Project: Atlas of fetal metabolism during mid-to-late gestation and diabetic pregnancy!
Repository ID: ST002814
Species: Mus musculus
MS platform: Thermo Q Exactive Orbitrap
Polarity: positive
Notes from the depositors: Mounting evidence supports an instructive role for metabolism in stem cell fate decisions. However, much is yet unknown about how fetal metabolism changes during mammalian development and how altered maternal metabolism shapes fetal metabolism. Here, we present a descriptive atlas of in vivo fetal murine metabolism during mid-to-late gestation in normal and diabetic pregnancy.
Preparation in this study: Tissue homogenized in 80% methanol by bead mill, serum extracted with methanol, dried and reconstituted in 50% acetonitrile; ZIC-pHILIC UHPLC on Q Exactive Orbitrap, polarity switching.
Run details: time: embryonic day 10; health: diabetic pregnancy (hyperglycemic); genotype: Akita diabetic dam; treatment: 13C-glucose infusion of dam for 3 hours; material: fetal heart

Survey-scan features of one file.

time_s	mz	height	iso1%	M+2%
617	195.0249	2.3e4	-	-
617	380.1904	2.1e4	-	-
617	160.1078	2.0e4	-	-
617	243.1369	1.7e4	-	-
617	308.9789	1.6e4	-	-
617	252.0286	1.6e4	-	-
617	293.0011	1.6e4	-	-
617	104.1119	1.4e4	-	-
617	211.0027	1.4e4	-	-
617	215.1019	1.3e4	-	-
617	191.0659	1.2e4	-	-
617	104.1129	1.1e4	-	-
617	270.1805	1.1e4	-	-
617	186.1121	1.0e4	-	-
617	262.0499	9.1e3	-	-
617	330.2013	9.0e3	-	-
617	299.2573	8.8e3	-	-
617	528.4972	8.4e3	-	-
617	171.0878	7.8e3	-	-
617	284.2940	7.3e3	-	-
617	158.1285	7.2e3	-	-
620	711.1247	1.2e5	25	17
620	256.1648	1.1e5	-	-
620	612.1259	6.0e4	-	-
620	184.0350	5.5e4	-	-
620	212.0809	4.9e4	-	-
620	104.0957	4.7e4	-	-
620	104.1109	3.5e4	-	-
620	240.9147	3.3e4	-	-
620	104.1363	2.6e4	-	-
620	268.0808	2.2e4	-	-
620	173.1283	1.9e4	-	-
620	111.0806	7.5e3	-	-
620	100.0396	6.4e3	-	-
624	212.0136	5.2e4	-	-
624	195.0874	4.0e4	-	-
624	227.0295	3.6e4	-	-
624	254.0652	3.5e4	-	-
624	120.9662	2.0e4	-	-
624	235.9597	1.5e4	-	-
624	203.1197	1.4e4	-	-
624	262.1430	1.4e4	-	-
624	184.9488	1.3e4	-	-
624	431.8903	1.3e4	-	-
624	217.0700	1.1e4	-	-
624	104.0930	1.0e4	-	-
624	138.0660	8.1e3	-	-
624	212.3414	7.3e3	-	-
624	210.1122	7.0e3	-	-
624	208.1543	6.2e3	-	-
627	212.0614	1.2e5	9	5
627	212.1304	1.0e5	-	-
627	276.1950	5.0e4	-	-
627	263.0866	4.9e4	-	-
627	265.1111	4.2e4	-	-
627	116.1071	3.6e4	-	-
627	200.0188	3.6e4	-	-
627	226.0453	3.3e4	-	-
627	104.1199	3.1e4	-	-
627	212.0506	2.7e4	-	-
627	203.1834	2.2e4	-	-
627	220.0814	1.4e4	-	-
627	288.2888	1.4e4	-	-
627	273.9057	1.3e4	-	-
627	296.2576	1.1e4	-	-
627	175.0380	1.1e4	-	-
627	190.9715	1.1e4	-	-
627	337.1150	7.8e3	-	-
627	316.2837	7.4e3	-	-
630	248.0211	3.2e5	-	-
630	133.0276	2.1e5	-	-
630	176.9612	7.5e4	-	-
630	248.0758	7.0e4	-	-
630	363.0145	5.1e4	-	-
630	168.9894	4.6e4	-	-
630	230.9945	4.3e4	-	-
630	249.0711	3.8e4	-	-
630	256.9272	3.6e4	-	-
630	117.1023	3.3e4	-	-
630	222.0965	3.2e4	-	-
630	482.9639	3.2e4	-	-
630	186.0159	2.8e4	-	-
630	460.9916	2.8e4	-	-
630	279.0021	2.6e4	-	-
630	250.0168	2.6e4	-	-
630	116.0109	2.1e4	-	-
630	171.9994	2.0e4	-	-
630	254.9723	2.0e4	-	-
630	350.9530	1.8e4	-	-
630	210.0610	1.8e4	-	-
630	296.0287	1.6e4	-	-
630	120.9566	1.2e4	-	-
630	205.0706	1.2e4	-	-
630	268.9500	1.1e4	-	-
630	178.9858	1.0e4	-	-
630	229.1990	9.9e3	-	-
630	203.0550	9.6e3	-	-
630	464.8855	9.4e3	-	-
630	259.9277	9.0e3	-	-
630	166.0496	8.1e3	-	-
630	172.1693	7.6e3	-	-
630	260.1275	7.1e3	-	-
630	284.0757	6.9e3	-	-
634	252.9765	2.3e5	-	-
634	137.9830	2.1e5	-	-
634	367.9700	5.9e4	-	-
634	235.9500	3.4e4	-	-
634	193.9879	3.3e4	-	-
634	372.9252	3.1e4	-	-
634	580.9404	2.6e4	-	-
634	465.9469	2.6e4	-	-
634	179.0094	1.9e4	-	-
634	153.9568	1.8e4	-	-
634	487.9193	1.5e4	-	-
634	217.9878	1.0e4	-	-
634	139.9787	9.7e3	-	-
634	292.9413	8.8e3	-	-
634	135.0234	8.6e3	-	-
634	579.8784	7.9e3	-	-
634	252.1072	6.5e3	-	-
637	257.9318	1.1e5	-	-
637	212.0573	8.1e4	-	-
637	240.9052	3.0e4	-	-
637	158.9122	2.7e4	-	-
637	585.8957	1.7e4	-	-
637	470.9025	1.5e4	-	-
637	377.8808	1.2e4	-	-
637	273.9537	1.2e4	-	-
637	390.9177	1.1e4	-	-
637	447.8680	9.5e3	-	-
637	382.8356	9.5e3	-	-
637	250.0914	9.4e3	-	-
637	447.0369	9.2e3	-	-
637	187.1326	5.5e3	-	-
640	142.9383	1.7e5	-	-
640	262.8872	6.7e4	-	-
640	183.9649	3.7e4	-	-
640	226.0340	3.5e4	-	-
640	212.1144	3.4e4	-	-
640	354.0251	2.9e4	-	-
640	212.0714	2.8e4	-	-
640	218.0403	1.9e4	-	-
640	260.0007	1.9e4	-	-
640	278.8610	1.8e4	-	-
640	244.0229	1.5e4	-	-
640	355.9082	1.0e4	-	-
640	374.9402	1.0e4	-	-
640	185.0302	9.6e3	-	-
640	218.1017	8.0e3	-	-
640	144.9342	8.0e3	-	-
640	414.8726	7.5e3	-	-
640	286.2004	5.5e3	-	-
643	198.9430	3.6e4	-	-
643	234.0605	2.6e4	-	-
643	356.0744	1.5e4	-	-
643	316.9507	1.5e4	-	-
643	444.0302	1.4e4	-	-
643	473.9736	1.1e4	-	-
643	318.8917	1.1e4	-	-
643	218.9423	8.6e3	-	-
643	228.0248	8.3e3	-	-
643	438.8540	7.9e3	-	-
643	270.0600	7.5e3	-	-
643	398.8578	7.3e3	-	-
643	227.1998	5.8e3	-	-
643	165.1020	5.0e3	-	-
647	240.9148	3.7e4	-	-
647	212.1172	3.0e4	-	-
647	212.1744	2.9e4	-	-
647	502.0010	2.6e4	-	-
647	262.8968	2.3e4	-	-
647	164.9202	2.1e4	-	-
647	452.0019	1.9e4	-	-
647	338.8914	1.5e4	-	-
647	300.9733	1.0e4	-	-
647	262.0337	1.0e4	-	-
647	506.9568	9.6e3	-	-
647	239.1484	8.2e3	-	-
647	226.1794	6.7e3	-	-
647	314.1785	6.5e3	-	-
650	157.0354	5.0e4	-	-
650	240.0495	2.3e4	-	-
650	460.1007	2.0e4	-	-
650	192.0501	1.8e4	-	-
650	264.0710	1.3e4	-	-
650	238.0917	9.4e3	-	-
650	128.1069	7.7e3	-	-
650	484.9740	7.0e3	-	-
653	215.0157	2.6e4	-	-
653	270.1804	1.2e4	-	-
653	141.1020	7.2e3	-	-
653	170.1286	7.0e3	-	-
653	209.1285	6.9e3	-	-
653	205.0039	6.6e3	-	-
653	227.1383	6.1e3	-	-
653	171.1202	6.0e3	-	-
653	154.0859	5.6e3	-	-
657	134.1174	1.0e5	-	-
657	240.9244	8.7e4	-	-
657	218.9837	4.7e4	-	-
657	338.9009	2.2e4	-	-
657	316.9602	2.0e4	-	-
657	342.2011	2.0e4	-	-
657	360.8826	1.8e4	-	-
657	373.9104	1.4e4	-	-
657	300.8907	1.4e4	-	-
657	410.0301	1.2e4	-	-
657	414.8832	9.4e3	-	-
657	164.0080	8.2e3	-	-
657	436.8779	7.9e3	-	-
660	191.1387	2.6e5	8	-
660	142.9479	2.0e5	-	-
660	212.0586	7.4e4	-	-
660	262.9062	6.0e4	-	-
660	212.0649	3.9e4	-	-
660	158.9217	2.4e4	-	-
660	152.0914	2.4e4	-	-
660	300.9828	1.9e4	-	-
660	297.9156	1.8e4	-	-
660	316.1611	1.6e4	-	-
660	380.8568	1.3e4	-	-
660	256.8983	1.2e4	-	-
660	379.9147	1.1e4	-	-
660	436.8648	1.1e4	-	-
660	458.8600	1.0e4	-	-
660	478.8338	8.9e3	-	-
660	180.9037	8.8e3	-	-
660	395.8921	8.7e3	-	-
660	430.8608	8.4e3	-	-
660	250.1795	5.6e3	-	-
660	144.1381	5.6e3	-	-
660	198.1487	5.1e3	-	-
664	452.0124	2.2e4	-	-
664	175.1438	1.1e4	-	-
664	402.2258	9.5e3	-	-
664	142.1225	8.1e3	-	-
664	483.9905	6.8e3	-	-
664	187.1439	6.3e3	-	-
664	543.1399	5.5e3	-	-
664	127.0865	5.2e3	-	-
667	306.0922	5.9e4	-	-
667	212.0746	2.9e4	-	-
667	133.0917	2.8e4	-	-
667	328.0741	2.1e4	-	-
667	183.9744	1.6e4	-	-
667	351.0316	1.4e4	-	-
667	133.0901	1.3e4	-	-
667	213.1203	1.2e4	-	-
667	116.0571	1.1e4	-	-
667	357.9328	9.7e3	-	-
667	303.9200	8.1e3	-	-
667	137.1323	7.3e3	-	-
667	166.1435	5.4e3	-	-
671	134.1003	3.1e5	17	-
671	100.1124	2.4e5	6	-
671	155.0788	1.6e5	7	6
671	315.1575	1.2e5	-	-
671	306.0746	1.2e5	10	-
671	344.1840	9.1e4	15	-
671	212.0115	5.6e4	-	-
671	164.9297	5.3e4	-	-
671	250.0503	4.7e4	-	-
671	203.0063	4.3e4	-	-
671	163.1074	4.3e4	-	-
671	354.0348	3.1e4	-	-
671	373.0136	3.0e4	-	-
671	275.0370	3.0e4	-	-
671	253.0551	2.9e4	-	-
671	177.0606	2.5e4	-	-
671	328.0564	2.3e4	-	-
671	243.1369	2.2e4	-	-
671	260.0099	2.1e4	-	-
671	201.9725	1.6e4	-	-
671	117.0700	1.6e4	-	-
671	70.0658	1.6e4	-	-
671	177.0865	1.3e4	-	-
671	244.0329	1.2e4	-	-
671	311.1989	1.1e4	-	-
671	99.0556	1.0e4	-	-
671	171.0528	9.9e3	-	-
671	174.1598	9.5e3	-	-
671	394.9955	9.4e3	-	-
671	190.1436	9.3e3	-	-
671	549.9879	9.0e3	-	-
671	220.1324	9.0e3	-	-
671	406.2214	7.7e3	-	-
671	221.0168	7.4e3	-	-
671	278.2108	7.3e3	-	-
671	330.0721	7.2e3	-	-
671	136.0755	7.2e3	-	-
671	458.8462	6.6e3	-	-
671	277.9665	6.1e3	-	-
671	297.0189	5.9e3	-	-
671	183.1377	5.8e3	-	-
671	222.9202	5.6e3	-	-
674	133.1133	3.6e4	-	-
674	217.9495	3.1e4	-	-
674	239.9317	1.2e4	-	-
674	198.1232	1.2e4	-	-
674	184.0240	1.1e4	-	-
674	193.0015	1.1e4	-	-
674	473.9939	1.0e4	-	-
674	382.8644	9.9e3	-	-
674	116.0845	9.5e3	-	-
674	199.9896	8.9e3	-	-
674	216.0661	8.8e3	-	-
674	445.1634	7.3e3	-	-
674	284.8880	6.9e3	-	-
674	182.1173	5.5e3	-	-
674	104.0744	5.4e3	-	-
674	272.2578	5.2e3	-	-
674	236.9944	5.1e3	-	-
677	220.9244	1.7e4	-	-
677	200.0298	1.6e4	-	-
677	185.1168	9.3e3	-	-
677	319.8974	8.8e3	-	-
677	177.9571	7.8e3	-	-
677	238.0339	6.5e3	-	-
681	298.2733	9.6e3	-	-
681	275.9337	8.8e3	-	-
681	186.9115	5.8e3	-	-
684	369.2485	2.4e5	20	-
684	171.0996	1.2e4	-	-
684	278.8800	8.3e3	-	-
684	376.0166	7.0e3	-	-
684	104.0672	5.3e3	-	-
688	185.1282	6.7e4	19	-
688	179.1282	3.7e4	24	-
691	357.2485	1.3e5	18	-
691	261.1203	2.4e4	-	-
691	118.1011	8.0e3	-	-
691	218.1017	6.0e3	-	-
691	208.1543	5.9e3	-	-
695	212.1275	1.0e5	8	-
695	164.1279	9.8e4	6	-
695	212.1768	5.2e4	-	-
695	185.0189	1.2e4	-	-
695	213.1230	7.9e3	-	-
695	207.0007	7.3e3	-	-
695	104.0992	6.9e3	-	-
695	206.1389	6.9e3	-	-
695	190.1313	6.5e3	-	-
695	205.1180	5.8e3	-	-
698	598.0665	1.1e5	39	-
698	604.0865	5.6e4	25	19
698	601.0765	4.0e4	49	-
698	600.0730	3.9e4	-	-
698	603.0221	3.4e4	42	-
698	372.2150	3.4e4	-	-
698	405.0083	3.1e4	-	-
698	183.1099	2.3e4	-	-
698	603.0830	2.0e4	-	-
698	609.0422	1.9e4	-	-
698	422.0350	1.6e4	-	-
698	281.0864	1.3e4	-	-
698	606.0321	1.2e4	-	-
698	625.0034	1.1e4	-	-
698	291.0679	8.3e3	-	-
698	607.0960	8.1e3	-	-
698	197.0165	7.8e3	-	-
698	91.0543	5.9e3	-	-
698	202.9212	5.4e3	-	-
702	254.1605	1.8e4	-	-
702	196.1175	1.6e4	-	-
702	242.9987	1.4e4	-	-
702	188.1389	7.5e3	-	-
702	243.1573	7.1e3	-	-
705	223.9537	1.2e4	-	-
705	219.9830	9.0e3	-	-
705	144.9272	7.2e3	-	-
705	162.9287	6.9e3	-	-
705	404.8639	5.9e3	-	-
705	120.9723	5.8e3	-	-
705	290.0336	5.6e3	-	-
709	212.0191	9.9e4	9	-
709	234.0003	5.4e4	-	-
709	229.0449	1.7e4	-	-
709	249.9745	9.7e3	-	-
709	297.9609	8.5e3	-	-
709	203.9554	7.8e3	-	-
709	523.9967	6.9e3	-	-
709	170.1285	5.1e3	-	-
712	256.0583	1.0e4	-	-
712	122.0063	9.7e3	-	-
712	242.9494	6.7e3	-	-
712	212.3404	6.5e3	-	-
712	347.1414	6.2e3	-	-
712	299.9487	5.5e3	-	-
712	190.9570	5.0e3	-	-
712	86.0969	5.0e3	-	-
712	230.1743	4.9e3	-	-
712	326.8873	4.9e3	-	-
715	325.1595	2.5e4	-	-
715	128.9534	2.1e4	-	-
715	202.9573	9.1e3	-	-
715	487.2117	8.1e3	-	-
719	212.0667	1.8e4	-	-
719	186.9612	1.1e4	-	-
719	246.9214	7.6e3	-	-
719	418.0156	6.1e3	-	-
